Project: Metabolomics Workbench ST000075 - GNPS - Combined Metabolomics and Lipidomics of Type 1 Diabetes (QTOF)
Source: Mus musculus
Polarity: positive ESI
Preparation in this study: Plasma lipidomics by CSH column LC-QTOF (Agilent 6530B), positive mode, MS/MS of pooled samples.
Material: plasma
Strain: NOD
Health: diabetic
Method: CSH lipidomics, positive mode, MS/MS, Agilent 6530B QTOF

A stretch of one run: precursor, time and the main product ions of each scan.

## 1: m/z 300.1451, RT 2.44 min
strong (>30%): 106.0651
medium (5-30%): 59.0275 89.0565 122.8720 132.0239 179.0530 213.1311 243.7878
weak (<5%): 56.9853 78.0847 175.8828 198.9047 247.1723

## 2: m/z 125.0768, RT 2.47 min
strong (>30%): 42.0354 43.0291 43.0524
medium (5-30%): 41.0409 42.0617 91.9545

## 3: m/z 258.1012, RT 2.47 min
strong (>30%): 93.0577
medium (5-30%): 66.0487 92.0581 106.0694
weak (<5%): 92.0263 155.1349 161.0570 221.8650 235.1135 238.9959

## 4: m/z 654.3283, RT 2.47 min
strong (>30%): 581.2362 637.3089
medium (5-30%): 337.0303 393.0782 469.0992 525.1698 581.3067 638.3152 641.8298
weak (<5%): 170.9059 216.8384 275.7404 309.2760 442.4462 582.2596 583.8492 583.9285 637.5018

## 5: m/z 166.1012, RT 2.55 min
strong (>30%): 42.0366
medium (5-30%): 42.5280 42.7462 59.1652 67.6566

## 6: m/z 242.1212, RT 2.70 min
strong (>30%): 106.0629
medium (5-30%): 85.0436 93.0651 104.0612
weak (<5%): 127.9210 203.7691

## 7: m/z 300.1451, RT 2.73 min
strong (>30%): 71.0736 93.0618 106.0659 300.1459
medium (5-30%): 45.0334 55.0566 71.1051 93.0864 106.0964 134.9990 147.0245 208.1886
weak (<5%): 61.9557 73.0420 169.9387

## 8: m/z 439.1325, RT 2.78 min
strong (>30%): 57.0709 107.0999 116.0526
medium (5-30%): 44.0172 52.9132 59.9920 62.0288 121.1208 138.9985 140.1067 142.8482 161.0861 162.1954 172.1123 183.7785 240.1336 261.7392 301.8651 345.1293 347.0351 382.0490 399.3867

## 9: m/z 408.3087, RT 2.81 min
strong (>30%): 81.0186 136.0731 164.1147
medium (5-30%): 51.9650 74.0820 95.0320 108.0429 115.9926 123.0632 150.0852 221.1896 248.1758 251.1252 306.2538 373.2664
weak (<5%): 123.1201 177.8806 223.9404 326.9466 357.8472 371.8710

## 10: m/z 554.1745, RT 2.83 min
strong (>30%): 223.0661 267.0040 281.0500 355.0668
medium (5-30%): 73.0489 101.0589 147.0672 207.0357 268.0069 341.0248 356.9068 371.0958 429.0891
weak (<5%): 80.9459 216.0189 282.0673 355.1791 355.2439 441.2647

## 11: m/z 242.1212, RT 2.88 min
strong (>30%): 71.0857 106.0683 107.0674 130.0767
medium (5-30%): 53.9305 76.9464 107.1004 107.1285 139.1395 143.1017 172.1848 183.8269 217.9890 218.0573 238.0110

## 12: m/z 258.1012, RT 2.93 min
strong (>30%): 106.0656 123.0634 133.0143
medium (5-30%): 93.0641 99.9482 106.1041 119.8921 138.0947 138.1212 186.1212 237.8338

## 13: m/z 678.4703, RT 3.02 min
strong (>30%): 184.0711
medium (5-30%): 108.9615 117.0895 139.8962 185.0828 185.1275 235.9123 258.0046 667.6255
weak (<5%): 117.1244 173.0755 184.2376 184.8072 224.2056 235.9687 241.7657 262.7909 265.1711 342.7439 374.2323 547.0670 585.9673 615.7050

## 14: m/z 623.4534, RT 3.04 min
strong (>30%): 97.1018 117.0862
medium (5-30%): 85.1031 105.9568 111.9911 117.1122 127.0131 137.9125 168.0195 198.0413 249.9522 258.8294 272.3078 383.4437 398.3543 414.9756 433.0117 459.6939 475.9949 482.5797 485.7943 496.7678 507.2982 534.8683 566.7061 603.9587 611.7618 613.2549

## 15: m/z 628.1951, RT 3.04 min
strong (>30%): 223.0629 266.9966 281.0508 355.0702
medium (5-30%): 83.0550 133.0896 265.0140 267.0357 267.9936 274.2280 288.0632 297.0800 356.0854 356.1568 371.1043 388.6805 432.4376 475.1544 509.2212 596.3832
weak (<5%): 57.9948 89.0663 267.7963 342.0630 355.1705 356.2191 458.9314 469.7740

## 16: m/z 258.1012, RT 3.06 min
strong (>30%): 106.0631 133.0109
medium (5-30%): 93.0543 106.1192 134.1415 186.0516
weak (<5%): 44.9674 128.1343 141.1830 161.1665 186.0995 192.8181

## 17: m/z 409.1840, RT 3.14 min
strong (>30%): 57.0699
medium (5-30%): 55.0579 59.9887 116.0510 128.1424 172.1160 204.0881 359.2500
weak (<5%): 41.0396 58.0767 103.8621 274.1104 385.0150 402.3937

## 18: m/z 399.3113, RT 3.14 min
strong (>30%): 61.0255 80.9478
medium (5-30%): 61.9061 68.0302 97.8576 126.8450 137.9464 155.1923 189.0952 310.8134 322.7722 351.7328 352.3163

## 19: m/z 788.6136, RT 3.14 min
strong (>30%): 83.0824 89.0599 788.6089
medium (5-30%): 45.0393 59.0482 71.0840 87.0419 88.8787 99.1152 117.0908 177.1112 279.9056 283.1726 300.1422 313.3121 357.3585 401.3326 770.4930 771.5613 771.6124
weak (<5%): 129.8253 133.0914 331.7211 475.2437 490.3889 496.0255 640.6379 666.8223

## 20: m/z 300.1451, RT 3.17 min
strong (>30%): 93.0569 106.0640 300.1440
medium (5-30%): 105.0562 161.1629 186.0581 241.1461 252.1005 281.8598
weak (<5%): 83.8886 93.0911 102.9568 107.9346 141.9808 155.8943 186.1017 243.2229 259.2827 289.1681

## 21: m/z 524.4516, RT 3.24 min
strong (>30%): 45.0360
medium (5-30%): 44.9557 65.9919 71.0838 73.0812 89.0580 89.0854 119.8521 175.0382 177.0149 184.0755 200.7787 208.8761 223.2195 246.8018 307.1681 314.0723 367.1209 397.7343 404.7337 467.0519 469.7122

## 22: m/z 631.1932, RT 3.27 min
strong (>30%): 74.0512 223.0583 356.0560 358.0782
medium (5-30%): 73.0464 131.9678 135.0816 139.9847 258.0814 266.9946 267.9940 268.0305 282.0527 284.0521 344.0082 355.0830 357.0654 360.0712 413.8183 418.2377 583.8170
weak (<5%): 224.0669 283.0556 313.3401 371.4292 376.0455 432.0769 575.6849

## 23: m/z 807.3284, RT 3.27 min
strong (>30%): 45.0465
medium (5-30%): 103.0783 524.2158 530.8126 555.0276
weak (<5%): 58.9821 125.9410 133.9800 205.9232 221.2667 235.7664 298.0657 304.7971 310.2771 318.9471 453.4970 468.9658 469.8744 541.3448 617.6157 654.3474 665.4434 710.6376 714.1638 752.3613 769.1545 774.1608

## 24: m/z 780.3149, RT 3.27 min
strong (>30%): 388.9143 664.4484 763.2826
medium (5-30%): 122.9769 210.9072 225.9652 238.9339 247.2898 256.2488 272.8962 288.0947 308.6905 317.9528 336.1296 363.7064 393.1441 393.1955 416.9326 454.1455 485.2001 549.2316 625.1028 638.9088 719.2938 723.6310 736.9379 737.9373 771.8138

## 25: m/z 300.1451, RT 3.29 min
strong (>30%): 89.0602 93.0594 94.0610 106.0660 168.0430 300.1435
medium (5-30%): 45.0357 59.0310 59.0478 61.9327 77.0373 106.1034 106.1340 121.0229 133.8683 208.0703 226.1724 232.8611
weak (<5%): 150.0534 282.9022

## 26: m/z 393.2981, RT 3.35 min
strong (>30%): 85.1061
medium (5-30%): 56.9487 83.9565 94.8635 97.9455 117.9189 119.9233 133.8748 158.1751 185.1430 202.1161 212.8381 223.2360 236.7987 257.3242 262.2047 282.8055 310.1958 346.3687 351.1960

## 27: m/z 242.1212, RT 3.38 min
strong (>30%): 78.9833 106.0653 156.0317
medium (5-30%): 65.0278 78.0400 106.0984 156.0575 211.8919 242.1201
weak (<5%): 68.0778 104.8595 156.1238 236.1361

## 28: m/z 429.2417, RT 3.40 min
strong (>30%): 310.2781
medium (5-30%): 71.0625 104.9420 159.0213 174.1428 175.8150 187.1574 191.2064 199.1871 240.7754 249.3082 273.9696 340.1328 340.9808 351.3793 363.7941 370.2205 377.2384 389.3720 393.2587

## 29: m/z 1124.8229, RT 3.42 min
strong (>30%): 42.0282 84.9810 142.8431 156.8855 177.1075 449.2376 481.8024 638.7631 648.0304 676.5010 871.9055 921.6103 938.9618 959.1686 969.4951 975.7526 1035.4189
medium (5-30%): 185.1352 247.9403 274.3306 295.1362 437.0854 455.1740 520.9054 663.2222 743.1722 976.7296 1040.4036

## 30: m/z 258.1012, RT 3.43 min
strong (>30%): 77.0358 106.0656 157.0984 164.9370
medium (5-30%): 106.1163 157.1288 191.7742 218.2733 252.7206
weak (<5%): 44.0401 77.0826 79.0953 114.9915 244.7668

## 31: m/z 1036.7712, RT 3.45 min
strong (>30%): 1036.7747
medium (5-30%): 241.1616 266.8758 276.2558 286.0992 419.3198 442.1773 514.1667 525.0440 583.8087 700.8408 803.8778 986.7901 1020.5845
weak (<5%): 123.0375 163.1413 308.7910 333.7216 434.2683 498.9606 605.3929 605.9088 617.2300 690.8557 734.4292 953.5499 955.1292 1034.3728

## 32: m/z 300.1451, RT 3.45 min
strong (>30%): 78.0350 89.0563 93.0567 106.0664
medium (5-30%): 59.0322 90.9712 108.0803 108.9790 109.9426 157.1806 187.2058 241.7999 261.9244 261.9811 289.3242 300.1430
weak (<5%): 87.9883 92.0482 106.1279 280.8383 295.8876

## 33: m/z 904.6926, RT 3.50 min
strong (>30%): 43.0554 89.0608 904.6846
medium (5-30%): 46.9219 85.1022 89.1019 98.0386 117.1024 117.1331 133.0844 146.0631 177.1184 177.2185 193.9444 225.9823 270.8120 385.3695 463.3555 517.4520 573.5649 633.1863 693.5457 726.2401 752.2033 763.5109 806.0667 809.6911 820.0708

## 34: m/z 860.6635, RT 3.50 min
strong (>30%): 133.0825 177.1116 385.3589 843.6535 860.6664
medium (5-30%): 45.0341 71.0881 89.0587 99.1180 161.1210 177.1609 221.1392 309.2023 353.2332 460.2905 485.3019 529.3307 845.0402 846.9696
weak (<5%): 246.7480 275.3261 309.2880 368.6662 486.7815 529.6081 598.1284 777.2199 858.2550

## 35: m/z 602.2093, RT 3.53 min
strong (>30%): 45.0345 194.9823 207.0337 223.0671 341.0231
medium (5-30%): 75.0711 79.9429 220.9518 223.1847 258.8295 267.0032 281.0580 281.1070 297.1007 316.0571 360.8556 361.2785 398.3893 424.3219 436.8217 443.2802 452.3235 468.9410 471.8188 533.6212
weak (<5%): 148.9660 231.7698 341.0974

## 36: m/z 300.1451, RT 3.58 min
strong (>30%): 106.0666
medium (5-30%): 79.0496 93.0568 106.1146 108.0792 189.1138 252.0816 300.1464
weak (<5%): 184.0347 275.7021

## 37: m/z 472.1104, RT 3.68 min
strong (>30%): 59.9935 116.0513
medium (5-30%): 47.9584 57.0721 112.0590 172.1094 172.8789 305.0951 322.2749
weak (<5%): 60.0677 101.0018 135.9699 140.8455 162.9140 177.8460 177.8767 184.0268 235.2895 252.1365 313.8076 318.1470 324.1068 377.7487 392.2556 400.7196

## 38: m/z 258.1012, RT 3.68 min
strong (>30%): 93.0567 106.0638
medium (5-30%): 77.0376 106.0976 126.9355 159.0656 181.8361 182.8594 227.1060 234.2246 239.1026

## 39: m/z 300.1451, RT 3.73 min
strong (>30%): 67.0423 80.0501 88.9455 89.0563 93.0600 106.0679 282.1308 300.1421
medium (5-30%): 69.0718 89.0827 111.0294 117.9929 123.0290 132.0466 186.8820 199.0780 208.0569 213.8865 295.0461

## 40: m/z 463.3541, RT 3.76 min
strong (>30%): 89.0607 242.9774
medium (5-30%): 45.0507 57.0834 82.9389 124.8670 133.0916 161.8306 178.0451 180.8233 272.0826 320.2815 325.2658 337.8071 374.8347 416.1136 416.2282 424.1052 437.2172

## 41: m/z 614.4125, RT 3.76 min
strong (>30%): 133.0884 193.0147 221.0549 277.1834 547.3829 614.4140
medium (5-30%): 62.0683 93.9872 133.1248 162.8113 288.7575 352.6718 410.8087 466.7538 477.7250 504.4667 530.0105 534.8083 537.4771 569.5274 574.3340
weak (<5%): 355.3304 386.0236 386.7462 443.2430

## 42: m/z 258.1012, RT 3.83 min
strong (>30%): 79.0513 93.0542 106.0623
medium (5-30%): 65.0784 80.9497 93.0715 106.0934 138.9803 185.0882 202.8840 204.1462 217.1163 220.8426

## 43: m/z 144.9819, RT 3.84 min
strong (>30%): 62.9303
medium (5-30%): 63.0052 103.9591 110.9999

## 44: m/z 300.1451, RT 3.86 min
strong (>30%): 92.0467 93.0548 96.0689 106.0638
medium (5-30%): 45.0347 79.0573 92.0760 93.9928 108.9737 197.7816 223.0440 224.0998 290.0267 300.1442
weak (<5%): 103.0845 132.9527 163.1341 164.9881

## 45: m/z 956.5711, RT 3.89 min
strong (>30%): 956.5713
medium (5-30%): 422.3336
weak (<5%): 96.9109 105.0585 107.9704 120.1305 147.1069 178.9662 207.0208 290.7602 406.8256 479.7245 484.0491 547.6291 555.3768 576.8842 588.6849 616.2088 626.4400 683.7931 687.0107 772.6319 804.8762 830.7803 848.3722 880.6129 890.9794 899.5634

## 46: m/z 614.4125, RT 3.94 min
strong (>30%): 42.9603 45.0356 164.9844 239.1435 266.9952 281.0399 415.2421 453.5512
medium (5-30%): 45.0560 76.8809 79.0466 204.1956 224.0308 245.0005 277.2020 297.3023 325.3232 391.2330 442.8447 462.3960 470.1109 478.0399 504.5000 504.9450 544.7156 576.2322 608.3010 611.9899

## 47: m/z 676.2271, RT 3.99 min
strong (>30%): 59.0608 223.0578 281.0415 342.0082 371.1028
medium (5-30%): 73.0475 94.9876 189.1348 215.1742 226.9382 253.7261 262.0522 286.2159 301.3319 308.6767 341.0144 355.0770 362.7027 369.7427 374.7519 380.3869 400.1808 443.3885 540.6089 564.4520 574.6097 622.6069 634.2704

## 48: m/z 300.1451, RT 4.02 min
strong (>30%): 106.0667 118.9973
medium (5-30%): 44.0515 66.0434 93.0620 97.9084 117.0704 117.0955 132.0302
weak (<5%): 67.0391 106.1468 119.0374 128.0575 141.1086 150.0334 185.9977 264.0492 266.2003

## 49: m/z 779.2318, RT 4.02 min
strong (>30%): 184.0684 356.0683 372.0995 550.8474
medium (5-30%): 73.0499 86.0913 166.0965 225.0907 232.0081 281.0604 297.0652 342.0085 355.0793 356.1299 357.0680 357.1631 371.0993 373.0921 430.0887 431.0896 432.0824 447.0142 486.5681 619.4157
weak (<5%): 166.1336 218.8295 247.8860 665.5767

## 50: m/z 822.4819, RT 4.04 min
strong (>30%): 822.4708
medium (5-30%): 87.0960 133.0797 304.8912 318.9582 403.2458 423.7987 424.3900 646.5973 725.4582 725.5366
weak (<5%): 64.9719 106.9522 110.1117 158.1327 245.8821 335.6845 344.1060 348.8103 384.8939 441.7090 454.4382 497.3553 679.8937 694.5750 764.4279 777.7643 784.7788

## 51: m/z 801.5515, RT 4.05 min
strong (>30%): 219.1644 671.3247
medium (5-30%): 114.0920 126.1090 204.1541 239.2846 242.2503 294.8413 318.9981 354.0597 361.7080 396.7855 456.7685 542.7218 558.4910 670.2821 671.4127 700.6579 716.7983 737.3896 760.0531
weak (<5%): 219.2532 263.9279 273.7982 573.5228 605.8663 699.4094 794.1086
